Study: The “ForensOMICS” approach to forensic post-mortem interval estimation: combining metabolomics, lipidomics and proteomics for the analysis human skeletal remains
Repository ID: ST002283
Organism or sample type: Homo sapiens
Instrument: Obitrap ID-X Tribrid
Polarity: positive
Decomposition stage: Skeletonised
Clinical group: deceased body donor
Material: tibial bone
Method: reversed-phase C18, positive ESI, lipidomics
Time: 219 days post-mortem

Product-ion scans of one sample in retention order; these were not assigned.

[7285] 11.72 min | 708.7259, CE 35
495.2715|999
663.4608|646
439.2083|456
551.3339|452
607.3970|422
383.1454|294
690.7202|219
327.0814|175
227.2027|64
292.2660|61
165.0926|57
708.7264|56
89.0605|45

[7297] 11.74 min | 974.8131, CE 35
165.0914|999
491.1078|537
934.2786|534
546.4894|530
775.2432|528
443.3167|490
251.8608|480
268.0432|448
191.8457|434
274.9460|430
152.1955|384
143.9765|380
107.9705|286

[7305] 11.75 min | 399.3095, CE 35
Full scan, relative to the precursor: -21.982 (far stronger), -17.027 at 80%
399.3091|999
129.0545|227
71.0855|119
121.0828|108
335.0321|102
273.9308|101
101.0595|98
80.9481|91

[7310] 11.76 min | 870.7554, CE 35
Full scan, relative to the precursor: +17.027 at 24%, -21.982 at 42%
574.4926|999
576.5073|678
165.0913|648
429.3742|540
573.4879|479
600.5084|462
95.0856|413
598.4927|368
575.5062|310
109.1012|291
853.7380|262
599.5045|262
572.4764|260
447.3853|219
107.0857|181
597.4904|156
149.1327|154
105.0700|148
854.7308|132
123.1169|128
571.4718|125
135.1169|123
121.1011|122
177.0919|116
137.1327|115
849.2715|113
91.0543|111
93.0700|106
119.0855|101
159.1168|98
161.1330|95
133.1014|95
602.5231|89
191.1797|87
229.7752|86
97.1014|86

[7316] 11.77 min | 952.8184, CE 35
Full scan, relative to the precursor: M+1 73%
208.9497|999
801.9799|836
665.7689|825
165.0919|780
428.9933|754
446.4865|751
240.2630|718
183.0698|694
161.9486|685
303.2321|681
133.0860|628
141.8279|503
114.1331|466

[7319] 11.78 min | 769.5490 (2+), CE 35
173.4603|999
133.0859|475
177.1125|214
510.4615|159
221.1386|127
524.4754|114
496.4466|110
385.3679|108
799.6069|81
685.7451|77
737.9965|74
225.4826|70
225.1997|67
201.1124|66
217.6239|65
399.9782|65
712.4435|64
131.0703|63
191.5437|61
318.2047|61
157.3366|58
178.8976|56
140.0690|55
179.0031|54
157.6729|54
159.2695|53
141.6085|52

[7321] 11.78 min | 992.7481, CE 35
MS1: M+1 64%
133.0861|999
165.0912|672
974.1384|605
773.8571|567
391.0114|525
239.1721|484
120.1527|372
117.0910|364
114.0741|348

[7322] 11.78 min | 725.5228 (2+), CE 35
133.0860|999
173.4568|877
147.3543|504
147.3643|406
177.1124|359
173.4661|342
1093.6790|246
384.5170|212
221.1381|200
981.4551|199
493.5953|189
397.6942|187
147.3359|170
214.2229|160
147.3437|158
149.2530|158
169.6462|152
202.3233|152
162.9549|145
192.8095|142
177.6389|136
131.4728|134
147.3753|133
147.3844|118

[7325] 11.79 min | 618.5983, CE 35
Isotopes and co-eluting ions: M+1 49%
618.5988|999
405.1520|10
328.1845|9
318.0456|9
355.3239|8
243.1019|8
589.3093|8
272.9645|7

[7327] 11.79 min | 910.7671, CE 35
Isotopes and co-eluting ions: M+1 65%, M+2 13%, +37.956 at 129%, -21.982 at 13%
197.0813|999
892.6534|589
767.3023|543
859.4500|536
206.2597|479
351.3637|472
540.9045|471
399.0260|467
207.8066|429
135.9173|328
102.0421|272
96.9159|248
95.0857|229

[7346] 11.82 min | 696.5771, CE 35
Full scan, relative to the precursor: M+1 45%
696.5762|999
326.2163|18
81.0700|16
679.5480|16
311.2943|14
95.0854|13
89.0599|12
109.1016|12
328.2313|12
530.2896|11
227.2008|11
662.3750|11
121.1012|10
90.0314|10
379.6544|10
195.1942|9
184.8980|9
91.9866|9
183.9717|9

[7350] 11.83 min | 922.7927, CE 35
905.6495|999
607.5721|791
133.0861|778
341.2230|763
251.2465|762
594.2265|756
837.6376|708
470.3723|663
521.6349|641
317.3376|633
143.1103|482
162.1359|475
106.9223|449
104.0725|387
95.9832|385
97.0785|360
95.0856|355

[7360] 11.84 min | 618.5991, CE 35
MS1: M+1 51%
618.5986|999
173.4617|39

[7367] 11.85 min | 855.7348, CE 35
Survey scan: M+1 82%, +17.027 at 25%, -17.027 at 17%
427.3696|999
160.0758|105
165.0911|85

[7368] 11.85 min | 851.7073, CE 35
851.7100|999
423.3386|675
425.1376|247
441.4057|205
521.8145|198
504.6588|195
258.1462|172
198.8990|162
102.0326|141
97.0356|100

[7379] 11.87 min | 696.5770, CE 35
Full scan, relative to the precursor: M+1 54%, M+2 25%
696.5762|999
294.2438|13
109.1013|12
89.0597|11
678.5656|10
328.2303|9
679.5526|8
95.0858|8
455.2839|7
105.0702|7
291.7758|6
559.3815|6
268.9705|6

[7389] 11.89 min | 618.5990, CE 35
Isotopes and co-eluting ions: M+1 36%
618.5988|999
173.4579|57

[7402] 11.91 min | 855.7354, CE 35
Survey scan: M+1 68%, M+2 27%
428.3729|999
427.3696|961
160.0758|186
165.0911|132
161.0791|45

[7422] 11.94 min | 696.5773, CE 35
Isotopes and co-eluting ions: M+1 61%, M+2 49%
696.5760|999
133.0858|15
131.8975|13
256.7832|13
430.3791|12
511.5666|12
87.0442|12
504.8995|12
81.0699|12
430.3460|12
354.3095|11
218.1130|10
95.0852|9

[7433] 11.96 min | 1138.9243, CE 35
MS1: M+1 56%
265.2527|999
423.2745|731
705.5339|702
151.0755|582
783.6237|547
828.9587|539
476.4317|525
527.4454|490
696.2066|475
349.2753|472
783.5266|466
263.2367|450
616.9806|450
457.0269|439
246.1541|435
165.0917|394
312.6860|387
191.0102|369
123.8569|313
117.9658|304

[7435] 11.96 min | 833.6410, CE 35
833.6429|999
89.0598|717
678.4510|511
559.5237|509
133.0861|472
388.4799|457
263.1888|424
161.0408|413
162.8530|406
97.1011|401
157.0955|327
109.0081|308
93.9442|256
95.0856|219

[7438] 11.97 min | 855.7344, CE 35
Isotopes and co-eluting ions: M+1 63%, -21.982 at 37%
427.3695|999
165.0911|105
160.0757|97
855.7313|51

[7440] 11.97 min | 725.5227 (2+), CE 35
173.4643|999
173.4548|551
133.0862|502
430.3764|194
1428.3331|139
915.8613|137
681.5953|133
824.7028|132
1127.3021|130
350.3612|122
352.4842|116
612.1208|114
1148.9197|113
706.4047|108
332.6290|106
323.1115|100
139.8261|92
140.9159|87
199.1246|87
177.1129|81

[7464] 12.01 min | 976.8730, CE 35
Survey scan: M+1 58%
548.5053|999
165.0912|507
803.3434|59
312.7265|59
561.9960|56
256.2986|55
412.2168|53
353.8898|51
274.2255|46
188.0852|46
210.0735|45
261.9959|45
144.8928|41

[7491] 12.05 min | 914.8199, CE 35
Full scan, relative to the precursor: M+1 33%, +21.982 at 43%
914.8298|999
455.7739|926
670.8046|875
249.1414|809
363.1319|768
167.2013|566
118.9645|519
102.1194|515
122.0949|504
119.1437|499
95.0851|444

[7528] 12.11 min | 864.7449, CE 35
419.3535|999
165.0912|340
829.7109|124
133.0861|88
506.4412|57

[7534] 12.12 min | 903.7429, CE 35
903.7425|999
621.4865|27
601.5174|27
623.5034|20
263.9699|17
263.2307|15
357.0534|15
283.1358|15
725.8814|14
210.1120|13
203.0932|12
135.9453|12
95.0856|11
107.0857|10
94.0248|9

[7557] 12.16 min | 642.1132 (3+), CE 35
173.4639|999
241.2160|390
173.4544|361
1752.6156|261
1477.0790|248
1000.8210|242
429.2338|239
243.4654|206
625.4511|203
263.7806|203
747.3192|202
396.3017|195
283.4273|190
217.8005|177
193.9761|160
193.6240|157

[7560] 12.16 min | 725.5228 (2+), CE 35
173.4644|999
133.0861|855
173.4550|699
430.3784|459
177.1126|364
708.6719|305
429.3734|251
165.0915|241
698.6934|232
221.1391|185
448.3904|179
1249.7322|176
341.3436|160
481.4632|151
1236.0612|149
385.0138|148
1249.5590|145
425.3005|142
272.3622|136
364.8201|135
1269.4518|135
374.9997|133
296.1289|132
321.6050|124
280.2569|123
190.5427|116
191.4683|113
155.6000|109
129.5474|106
130.6243|98
128.2088|94

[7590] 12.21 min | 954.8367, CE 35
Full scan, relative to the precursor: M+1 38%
773.4758|999
721.7851|964
280.8096|885
149.0459|627
95.0857|591

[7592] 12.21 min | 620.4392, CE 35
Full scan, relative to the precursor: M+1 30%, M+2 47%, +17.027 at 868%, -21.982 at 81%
620.4422|999
133.0862|646
89.0598|624
603.4122|530
277.2160|427
233.1904|360
121.0652|340
227.2012|319
264.2692|221
239.1485|204
87.0444|197
618.4625|195
107.0493|191
336.8817|189
618.6055|183
239.2600|173
158.0980|170

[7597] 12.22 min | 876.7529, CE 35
165.0914|999
429.3752|255
430.3785|244
166.0948|166
448.3897|62
205.1228|47
447.3855|45

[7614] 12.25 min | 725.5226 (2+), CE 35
173.4623|999
133.0861|397
177.1123|163
915.0116|82
195.2393|78
262.6653|77
199.6266|77
403.2026|77
1267.3907|71
490.7594|71
146.6733|70
976.8882|68
221.6416|67
186.0777|65
487.0797|65
357.3361|63
173.1362|58
145.7565|57
157.1342|51
147.9848|51
157.0131|50
126.5764|46

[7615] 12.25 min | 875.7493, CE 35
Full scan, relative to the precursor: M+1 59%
165.0913|999
166.0947|390
430.3771|304
431.3809|148
429.3742|140
167.0979|53
205.1229|51
448.3862|43
264.2686|40

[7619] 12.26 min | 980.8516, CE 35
165.0914|999
175.0736|923
155.0034|867
144.9709|793
118.9386|769

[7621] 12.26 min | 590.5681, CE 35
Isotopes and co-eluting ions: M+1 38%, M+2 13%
590.5676|999
571.0455|6
103.0387|6
338.6719|6
93.8763|5
192.8095|5
87.0257|5

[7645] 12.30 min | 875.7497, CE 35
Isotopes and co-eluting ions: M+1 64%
165.0914|999
429.3740|500
205.1227|51

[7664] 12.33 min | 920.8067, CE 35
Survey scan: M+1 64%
165.0914|999
430.3776|420
429.3741|400
166.0947|185
205.1229|50

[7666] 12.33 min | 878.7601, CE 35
165.0914|999
166.0948|577
430.3787|361
431.3818|310
429.3751|150
167.0974|131
432.3857|102
133.0862|50
137.0963|41
205.1219|41

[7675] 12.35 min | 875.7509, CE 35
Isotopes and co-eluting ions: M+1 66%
165.0914|999
429.3740|559
205.1228|54
447.3850|44
